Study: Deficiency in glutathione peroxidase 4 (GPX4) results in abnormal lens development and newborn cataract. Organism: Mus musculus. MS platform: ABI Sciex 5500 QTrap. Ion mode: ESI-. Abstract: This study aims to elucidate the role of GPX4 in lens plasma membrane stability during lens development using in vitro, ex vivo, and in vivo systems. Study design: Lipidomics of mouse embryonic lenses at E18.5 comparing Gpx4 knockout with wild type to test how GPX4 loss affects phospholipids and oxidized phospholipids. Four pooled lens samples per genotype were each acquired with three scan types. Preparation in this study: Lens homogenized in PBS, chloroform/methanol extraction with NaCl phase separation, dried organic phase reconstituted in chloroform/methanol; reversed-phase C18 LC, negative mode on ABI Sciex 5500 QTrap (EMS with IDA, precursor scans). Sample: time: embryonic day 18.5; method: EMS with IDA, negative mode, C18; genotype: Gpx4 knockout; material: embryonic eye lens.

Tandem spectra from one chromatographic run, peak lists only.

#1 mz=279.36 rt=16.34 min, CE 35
++++ (50-100%): 218.54, 279.17
+++ (20-50%): 174.30, 180.57, 198.68, 238.41, 239.40, 258.46, 259.09
++ (5-20%): 154.44, 179.76, 185.55, 190.27, 194.38

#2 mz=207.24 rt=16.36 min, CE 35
++++ (50-100%): 162.35, 166.47, 178.20, 186.29
+++ (20-50%): 118.59, 160.56
++ (5-20%): 102.17, 121.87, 136.29, 138.18, 149.30, 186.77, 191.43

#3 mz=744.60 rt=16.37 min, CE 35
++++ (50-100%): 254.53, 280.56, 744.49
+++ (20-50%): 282.38, 354.39, 505.68, 560.44
++ (5-20%): 304.14, 309.05, 394.49, 468.36, 479.77, 480.47, 512.55

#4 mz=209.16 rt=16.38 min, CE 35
++++ (50-100%): 120.28, 144.34, 164.51, 180.42, 188.47
+++ (20-50%): 104.32, 124.18, 140.28, 142.28, 148.29, 162.21, 168.30, 181.21
++ (5-20%): 150.25

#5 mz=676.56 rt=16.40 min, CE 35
++++ (50-100%): 656.76, 676.63
+++ (20-50%): 320.28, 370.40, 384.57, 464.52, 472.56, 492.73, 496.55, 512.54, 556.49, 596.56, 616.61, 636.60

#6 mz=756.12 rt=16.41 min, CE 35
++++ (50-100%): 735.77, 755.80
+++ (20-50%): 307.37, 327.29, 329.45, 367.32, 431.28, 453.50, 491.48, 611.63, 675.73, 695.66, 715.77
++ (5-20%): 368.30

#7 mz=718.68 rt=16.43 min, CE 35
++++ (50-100%): 254.58, 718.65
+++ (20-50%): 514.37, 618.52, 658.62, 678.70, 698.74
++ (5-20%): 314.44, 320.56, 324.19, 390.46, 479.78, 536.65, 598.69

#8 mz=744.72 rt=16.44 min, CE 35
++++ (50-100%): 254.53, 280.65, 744.74
+++ (20-50%): 384.30, 392.17, 416.26, 460.45, 479.75, 505.68, 558.59, 620.64, 624.79, 664.56, 704.64

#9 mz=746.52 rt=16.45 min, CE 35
++++ (50-100%): 254.66, 282.56
+++ (20-50%): 330.59, 458.45, 481.92, 502.57, 508.25, 544.35, 582.57, 686.69, 746.61
++ (5-20%): 388.31, 540.68, 542.52

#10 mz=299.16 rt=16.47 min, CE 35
++++ (50-100%): 196.38, 238.38
+++ (20-50%): 154.32
++ (5-20%): 278.31
+ (0-5%): 146.18, 197.33, 239.22, 252.45, 256.17

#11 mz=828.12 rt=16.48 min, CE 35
++++ (50-100%): 304.69, 827.74
+++ (20-50%): 364.68, 499.38, 807.62
++ (5-20%): 495.42, 519.60, 559.77, 621.45, 627.72, 663.81, 683.43, 727.47, 767.78

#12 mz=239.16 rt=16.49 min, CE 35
++++ (50-100%): 154.28, 194.47
+++ (20-50%): 170.52, 178.40, 196.23, 198.59, 218.39
++ (5-20%): 114.24, 130.16, 171.07, 174.49, 190.31, 190.81, 210.32
